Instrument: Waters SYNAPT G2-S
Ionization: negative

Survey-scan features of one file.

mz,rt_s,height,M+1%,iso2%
160.893,304,2.8e2,-,-
385.943,304,1.9e2,-,-
232.924,306,7.6e2,-,-
239.092,306,3.5e2,-,-
376.880,306,2.7e2,-,-
624.846,306,2.6e2,-,-
497.820,306,2.3e2,-,-
528.847,307,2.4e2,-,-
292.891,307,2.3e2,-,-
644.849,307,2.2e2,-,-
716.816,307,2.2e2,-,-
468.893,307,2.1e2,-,-
428.899,308,5.2e2,-,-
398.901,308,4.5e2,-,-
420.905,308,4.3e2,-,-
254.916,308,3.4e2,-,-
134.960,308,3.0e2,-,-
634.798,308,2.8e2,-,-
519.868,308,2.0e2,-,-
238.931,311,7.7e2,-,-
602.827,311,4.2e2,-,-
365.889,311,3.0e2,-,-
416.897,311,2.9e2,-,-
340.872,311,2.8e2,-,-
290.889,311,2.8e2,-,-
250.964,311,2.7e2,-,-
461.802,311,2.1e2,-,-
324.862,311,2.0e2,-,-
351.252,312,2.7e2,-,-
344.874,312,2.2e2,-,-
548.835,312,2.0e2,-,-
330.915,313,5.4e2,-,-
392.885,313,4.4e2,-,-
724.871,313,4.0e2,-,-
243.946,313,3.1e2,-,-
322.903,313,2.8e2,-,-
664.830,313,2.6e2,-,-
291.884,313,2.6e2,-,-
686.820,313,2.6e2,-,-
580.834,313,2.5e2,-,-
